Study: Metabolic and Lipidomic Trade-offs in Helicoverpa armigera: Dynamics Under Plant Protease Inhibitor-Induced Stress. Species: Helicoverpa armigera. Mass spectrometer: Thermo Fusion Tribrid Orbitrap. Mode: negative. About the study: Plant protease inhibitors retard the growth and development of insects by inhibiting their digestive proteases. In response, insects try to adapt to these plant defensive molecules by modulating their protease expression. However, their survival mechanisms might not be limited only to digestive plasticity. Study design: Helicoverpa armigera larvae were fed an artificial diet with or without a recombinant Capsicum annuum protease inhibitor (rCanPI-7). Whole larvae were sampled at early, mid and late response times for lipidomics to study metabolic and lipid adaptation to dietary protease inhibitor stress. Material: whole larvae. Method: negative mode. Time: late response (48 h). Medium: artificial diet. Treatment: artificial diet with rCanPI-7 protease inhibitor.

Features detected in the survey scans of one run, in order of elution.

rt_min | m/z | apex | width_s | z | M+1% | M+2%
3.57 | 539.2665 | 1.6e4 | 16 | - | - | -
3.57 | 554.2324 | 1.4e4 | 12 | 1 | 41 | -
3.57 | 535.3514 | 1.1e4 | 12 | - | - | -
3.57 | 509.2336 | 1.0e4 | 12 | - | - | -
3.57 | 987.6449 | 1.0e4 | 34 | - | - | -
3.60 | 409.2921 | 3.8e4 | 14 | - | - | -
3.60 | 998.6464 | 3.3e4 | 18 | - | - | -
3.60 | 524.3004 | 1.3e4 | 38 | - | - | -
3.60 | 1134.6206 | 9.6e3 | 23 | - | - | -
3.60 | 1075.6973 | 9.6e3 | 28 | - | - | -
3.63 | 962.5788 | 3.9e4 | 14 | 1 | 57 | 22
3.66 | 342.2656 | 6.7e4 | 14 | 1 | 20 | -
3.66 | 1135.6202 | 6.6e4 | 33 | 1 | 56 | -
3.66 | 548.2887 | 3.1e4 | 41 | - | - | -
3.66 | 1115.5547 | 1.4e4 | 27 | - | - | -
3.66 | 686.3077 | 1.2e4 | 30 | - | - | -
3.66 | 467.2659 | 9.9e3 | 28 | 1 | 48 | -
3.69 | 1047.5675 | 3.2e4 | 30 | - | - | -
3.69 | 473.2843 | 2.3e4 | 30 | 1 | 26 | -
3.69 | 619.3119 | 1.7e4 | 16 | - | - | -
3.69 | 669.4019 | 1.6e4 | 16 | - | - | -
3.69 | 1113.7123 | 1.3e4 | 12 | 1 | 55 | -
3.69 | 607.2544 | 1.0e4 | 32 | - | - | -
3.72 | 504.3104 | 7.2e4 | 16 | 1 | 29 | -
3.72 | 660.3511 | 3.0e4 | 18 | 1 | 41 | -
3.72 | 625.3369 | 2.5e4 | 21 | 1 | 29 | -
3.72 | 613.2700 | 2.3e4 | 45 | - | - | -
3.72 | 1025.6609 | 1.6e4 | 14 | 1 | 57 | -
3.72 | 1057.6043 | 1.3e4 | 37 | 1 | 69 | -
3.72 | 833.2839 | 1.2e4 | 23 | - | - | -
3.72 | 1125.5911 | 9.8e3 | 27 | 1 | 58 | -
3.78 | 624.3064 | 4.3e4 | 41 | - | - | -
3.78 | 771.3133 | 4.0e4 | 41 | - | - | -
3.78 | 714.4727 | 2.9e4 | 27 | 1 | 41 | -
3.78 | 692.2935 | 2.8e4 | 45 | 1 | 34 | 33
3.78 | 671.4180 | 2.4e4 | 18 | 1 | 49 | -
3.78 | 718.2968 | 2.2e4 | 36 | 1 | 19 | -
3.78 | 698.2311 | 1.5e4 | 34 | - | - | -
3.78 | 374.2915 | 1.4e4 | 14 | - | - | -
3.81 | 717.4232 | 5.8e4 | 14 | 1 | 41 | 12
3.81 | 599.3212 | 5.1e4 | 23 | 1 | 39 | -
3.81 | 764.2934 | 3.4e4 | 41 | - | - | -
3.81 | 744.2281 | 2.6e4 | 43 | 1 | 42 | -
3.81 | 630.2442 | 1.9e4 | 34 | 1 | 28 | -
3.81 | 786.2840 | 1.5e4 | 43 | - | - | -
3.81 | 417.2860 | 1.4e4 | 23 | - | - | -
3.81 | 681.2582 | 1.4e4 | 50 | - | - | -
3.81 | 626.3033 | 1.3e4 | 43 | - | - | -
3.81 | 397.1689 | 1.2e4 | 16 | - | - | -
3.81 | 728.3375 | 1.1e4 | 36 | - | - | -
3.81 | 651.3258 | 1.1e4 | 38 | - | - | -
3.84 | 358.2522 | 6.7e4 | 16 | 1 | 22 | 32
3.84 | 838.2970 | 5.6e4 | 41 | 1 | 36 | 11
3.84 | 676.2405 | 3.4e4 | 38 | 1 | 38 | -
3.84 | 812.2153 | 2.3e4 | 39 | - | - | -
3.84 | 760.2810 | 2.1e4 | 38 | 1 | 35 | 30
3.84 | 900.2678 | 1.8e4 | 39 | - | - | -
3.84 | 442.1670 | 1.7e4 | 20 | - | - | -
3.84 | 581.3154 | 1.4e4 | 47 | 1 | 38 | -
3.84 | 598.2553 | 1.0e4 | 41 | - | - | -
3.84 | 676.3066 | 1.0e4 | 41 | - | - | -
3.84 | 1183.5417 | 9.4e3 | 28 | - | - | -
3.86 | 536.2535 | 3.7e4 | 43 | 1 | 33 | 41
3.86 | 604.2406 | 2.6e4 | 39 | 1 | 47 | -
3.86 | 707.3944 | 2.4e4 | 20 | 1 | 59 | -
3.86 | 426.1722 | 1.8e4 | 16 | - | - | -
3.86 | 740.2159 | 1.6e4 | 29 | - | - | -
3.86 | 504.4066 | 1.0e4 | 14 | - | - | -
3.86 | 772.3162 | 9.6e3 | 38 | - | - | -
3.89 | 750.2446 | 6.3e4 | 39 | 1 | 32 | 11
3.89 | 466.2944 | 4.8e4 | 20 | 1 | 26 | -
3.89 | 622.3341 | 4.0e4 | 16 | 1 | 39 | -
3.89 | 329.0471 | 3.0e4 | 14 | - | - | -
3.89 | 832.2808 | 2.3e4 | 47 | - | - | -
3.89 | 690.3222 | 2.1e4 | 18 | 1 | 43 | -
3.89 | 639.3605 | 1.3e4 | 14 | - | - | -
3.89 | 563.2746 | 1.2e4 | 36 | - | - | -
3.89 | 625.3102 | 1.2e4 | 39 | - | - | -
3.89 | 660.2628 | 1.1e4 | 32 | - | - | -
3.89 | 766.2181 | 1.1e4 | 23 | - | - | -
3.92 | 818.2322 | 4.1e4 | 41 | 1 | 30 | -
3.92 | 401.0867 | 2.9e4 | 14 | - | - | -
3.92 | 337.1999 | 2.3e4 | 20 | - | - | -
3.92 | 350.2702 | 2.1e4 | 14 | - | - | -
3.92 | 257.2124 | 1.4e4 | 25 | - | - | -
3.92 | 880.2028 | 1.3e4 | 48 | - | - | -
3.92 | 854.2709 | 1.0e4 | 34 | - | - | -
3.95 | 495.2424 | 8.5e4 | 22 | 1 | 27 | -
3.95 | 565.3352 | 3.0e4 | 61 | - | - | -
3.95 | 672.2281 | 2.1e4 | 36 | 1 | 33 | -
3.95 | 886.2195 | 2.1e4 | 45 | 1 | 37 | -
3.95 | 828.2685 | 1.5e4 | 38 | 1 | 33 | -
3.95 | 758.3092 | 1.3e4 | 20 | - | - | -
3.95 | 525.3353 | 1.2e4 | 31 | 1 | 42 | -
3.95 | 896.2554 | 1.2e4 | 34 | - | - | -
3.95 | 808.2033 | 9.7e3 | 38 | - | - | -
3.98 | 974.2715 | 2.2e4 | 39 | 1 | 43 | -
3.98 | 948.1898 | 1.1e4 | 34 | - | - | -
3.98 | 569.2962 | 9.3e3 | 16 | - | - | -
4.01 | 906.2844 | 3.4e4 | 39 | 1 | 48 | -
4.01 | 1042.2588 | 1.3e4 | 36 | - | - | -
4.01 | 968.2552 | 1.2e4 | 32 | - | - | -
4.01 | 1036.2417 | 9.6e3 | 34 | 1 | 55 | -
4.04 | 631.3315 | 7.1e4 | 16 | 1 | 34 | 9
4.04 | 553.3153 | 6.1e4 | 18 | 1 | 34 | 30
4.04 | 397.3072 | 3.9e4 | 20 | 1 | 24 | -
4.04 | 699.3189 | 1.7e4 | 20 | - | - | -
4.04 | 1022.1948 | 9.9e3 | 50 | - | - | -
4.04 | 513.3349 | 9.8e3 | 31 | - | - | -
4.04 | 677.3218 | 9.5e3 | 11 | - | - | -
4.08 | 581.3697 | 8.7e4 | 16 | 1 | 34 | -
4.08 | 707.4380 | 4.5e4 | 16 | 1 | 50 | 13
4.08 | 580.3340 | 1.5e4 | 14 | - | - | -
4.08 | 473.3277 | 1.4e4 | 16 | 1 | 42 | -
4.08 | 270.7790 | 1.1e4 | 121 | - | - | -
4.11 | 519.2520 | 7.3e4 | 20 | 1 | 31 | 31
4.11 | 954.2069 | 1.4e4 | 41 | 1 | 34 | -
4.11 | 356.2807 | 1.1e4 | 20 | - | - | -
4.16 | 627.4848 | 2.2e4 | 50 | 1 | 45 | -
4.16 | 268.7791 | 1.2e4 | 102 | - | - | -
4.16 | 632.3187 | 9.3e3 | 112 | - | - | -
4.22 | 580.3622 | 5.5e4 | 16 | - | - | -
4.22 | 465.2493 | 1.3e4 | 13 | - | - | -
4.22 | 463.2915 | 9.6e3 | 27 | - | - | -
4.28 | 492.3097 | 5.5e4 | 16 | 1 | 24 | -
4.31 | 312.2545 | 3.9e4 | 16 | 1 | 27 | -
4.31 | 488.1635 | 2.1e4 | 23 | 1 | 29 | 32
4.31 | 327.2904 | 9.5e3 | 20 | - | - | -
4.34 | 498.1926 | 8.5e4 | 18 | 1 | 24 | -
4.34 | 462.2993 | 5.9e4 | 14 | 1 | 23 | -
4.34 | 436.1923 | 4.5e4 | 23 | 1 | 24 | -
4.34 | 473.2827 | 3.9e4 | 32 | 1 | 30 | -
4.34 | 541.2050 | 2.0e4 | 16 | 1 | 32 | 54
4.34 | 596.3344 | 1.1e4 | 12 | - | - | -
4.37 | 453.1956 | 5.0e4 | 18 | 1 | 13 | -
4.37 | 452.1873 | 4.0e4 | 21 | - | - | -
4.37 | 236.1054 | 2.1e4 | 28 | - | - | -
4.37 | 469.1900 | 1.8e4 | 14 | - | - | -
4.37 | 839.5600 | 1.6e4 | 18 | 1 | 55 | -
4.37 | 443.3016 | 1.4e4 | 23 | - | - | -
4.37 | 715.5333 | 1.3e4 | 11 | - | - | -
4.37 | 647.4530 | 1.2e4 | 18 | - | - | -
4.37 | 780.8266 | 1.2e4 | 25 | - | - | -
4.37 | 416.2656 | 1.1e4 | 20 | - | - | -
4.37 | 449.3274 | 9.9e3 | 61 | - | - | -
4.40 | 566.1799 | 2.7e4 | 20 | 1 | 31 | -
4.40 | 384.8844 | 1.0e4 | 71 | - | - | -
4.43 | 471.3480 | 4.2e4 | 14 | 1 | 35 | -
4.46 | 301.2172 | 2.4e4 | 14 | - | - | -
4.46 | 464.3146 | 1.9e4 | 21 | - | - | -
4.46 | 404.3019 | 1.7e4 | 14 | - | - | -
4.49 | 644.8517 | 1.7e4 | 100 | - | - | -
4.49 | 410.2734 | 1.4e4 | 14 | - | - | -
4.49 | 702.4310 | 9.6e3 | 9 | - | - | -
4.49 | 844.8024 | 9.4e3 | 34 | - | - | -
4.52 | 360.7147 | 2.4e4 | 123 | - | - | -
4.52 | 712.8393 | 1.6e4 | 32 | - | - | -
4.52 | 304.9140 | 1.2e4 | 109 | - | - | -
4.52 | 515.3492 | 9.8e3 | 12 | - | - | -
4.55 | 773.4485 | 5.6e4 | 14 | 1 | 51 | 17
4.55 | 489.3070 | 2.3e4 | 23 | 1 | 33 | -
4.55 | 763.4196 | 1.6e4 | 16 | - | - | -
4.55 | 326.9034 | 1.4e4 | 188 | - | - | -
4.55 | 725.4274 | 1.3e4 | 12 | - | - | -
4.55 | 382.2963 | 1.0e4 | 14 | - | - | -
4.58 | 727.4434 | 2.5e4 | 12 | 1 | 46 | -
4.58 | 666.8420 | 2.4e4 | 94 | - | - | -
4.58 | 341.2696 | 1.3e4 | 25 | - | - | -
4.58 | 226.9659 | 1.1e4 | 142 | - | - | -
4.58 | 372.9014 | 1.0e4 | 125 | - | - | -
4.58 | 551.3441 | 1.0e4 | 18 | - | - | -
4.61 | 462.8792 | 2.7e4 | 156 | - | - | -
4.61 | 713.3546 | 1.2e4 | 16 | - | - | -
4.64 | 508.8765 | 2.1e4 | 102 | - | - | -
4.64 | 690.4719 | 1.6e4 | 25 | 1 | 59 | -
4.64 | 631.4947 | 1.1e4 | 11 | - | - | -
4.64 | 533.3267 | 1.1e4 | 11 | - | - | -
4.64 | 265.9507 | 9.9e3 | 91 | - | - | -
4.64 | 452.8719 | 9.7e3 | 41 | - | - | -
4.64 | 489.3588 | 9.7e3 | 28 | - | - | -
4.67 | 377.1425 | 7.8e4 | 14 | 1 | 8 | -
4.67 | 406.1453 | 2.8e4 | 18 | - | - | -
4.67 | 447.3073 | 2.0e4 | 12 | - | - | -
4.67 | 384.8624 | 9.3e3 | 96 | - | - | -
4.70 | 277.2173 | 8.4e4 | 20 | 1 | 18 | -
4.70 | 422.1402 | 5.6e4 | 16 | 1 | 18 | -
4.70 | 890.5404 | 2.6e4 | 21 | 1 | 65 | -
4.70 | 362.7143 | 2.2e4 | 111 | - | - | -
4.70 | 378.1510 | 1.8e4 | 16 | - | - | -
4.73 | 874.5460 | 3.8e4 | 27 | - | - | -
4.73 | 334.2518 | 1.9e4 | 12 | - | - | -
4.73 | 609.4011 | 1.1e4 | 12 | - | - | -
4.76 | 689.3159 | 5.0e4 | 16 | 1 | 40 | -
4.76 | 638.3187 | 3.7e4 | 14 | 1 | 32 | -
4.76 | 735.3061 | 1.7e4 | 16 | 1 | 46 | -
4.76 | 757.3032 | 1.4e4 | 14 | - | - | -
4.76 | 344.2806 | 1.2e4 | 11 | - | - | -
4.79 | 858.5514 | 2.8e4 | 32 | 1 | 64 | 22
4.79 | 872.5301 | 2.5e4 | 34 | 1 | 62 | -
4.79 | 762.2960 | 1.8e4 | 16 | - | - | -
